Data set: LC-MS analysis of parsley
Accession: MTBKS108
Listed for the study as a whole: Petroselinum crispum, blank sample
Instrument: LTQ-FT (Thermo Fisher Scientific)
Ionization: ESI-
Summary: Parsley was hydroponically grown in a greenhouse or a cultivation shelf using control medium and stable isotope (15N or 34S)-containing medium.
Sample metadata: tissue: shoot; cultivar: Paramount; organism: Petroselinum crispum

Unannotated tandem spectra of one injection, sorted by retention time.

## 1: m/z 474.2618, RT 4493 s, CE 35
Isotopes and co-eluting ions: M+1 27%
277.2660	999

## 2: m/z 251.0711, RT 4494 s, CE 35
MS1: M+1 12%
179.1361	94
195.2359	142
204.8938	212
207.2249	891
208.1689	411
209.0815	453
222.0836	437
223.1128	999
224.1767	330
233.1530	474

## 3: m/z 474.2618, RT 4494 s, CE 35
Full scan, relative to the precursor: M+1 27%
277.2883	999
278.2518	170

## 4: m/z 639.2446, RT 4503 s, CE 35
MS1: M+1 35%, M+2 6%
563.3177	793
595.3456	607
607.2776	999

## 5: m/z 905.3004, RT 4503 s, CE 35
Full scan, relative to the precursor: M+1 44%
769.2674	33
875.3328	405
887.2756	999

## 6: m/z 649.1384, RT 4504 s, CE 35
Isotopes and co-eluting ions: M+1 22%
361.3569	42
532.5344	50
576.0123	37
591.4659	60
602.1744	63
603.0734	40
605.3000	999
621.4033	48
627.5361	60
631.3170	42

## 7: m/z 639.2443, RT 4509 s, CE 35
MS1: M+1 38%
531.0346	47
563.4118	899
595.3374	705
607.2923	999

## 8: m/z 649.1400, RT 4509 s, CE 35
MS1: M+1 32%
564.6074	46
594.3976	42
603.3693	36
605.3476	999
631.3839	94

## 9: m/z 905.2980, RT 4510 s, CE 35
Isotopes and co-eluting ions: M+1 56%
875.3862	332
886.6946	72
887.3597	999

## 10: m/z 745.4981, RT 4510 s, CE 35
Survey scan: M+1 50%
255.2463	821
279.3401	999
391.3232	83
415.3525	396
465.3075	76
483.4484	48
489.2739	132
507.3624	90
641.3885	43
709.0045	40

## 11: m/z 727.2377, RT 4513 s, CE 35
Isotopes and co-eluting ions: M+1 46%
341.2997	83
353.1171	124
371.2342	101
395.4173	94
457.3108	115
501.3004	999
519.3315	176
537.2296	106
551.3576	769
683.5118	89

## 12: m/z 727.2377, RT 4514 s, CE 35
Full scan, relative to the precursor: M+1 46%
371.1461	136
395.1594	140
501.2117	999
502.3337	230
519.2779	177
537.3733	135
551.2310	798
552.2345	238
683.2935	135
709.2488	183
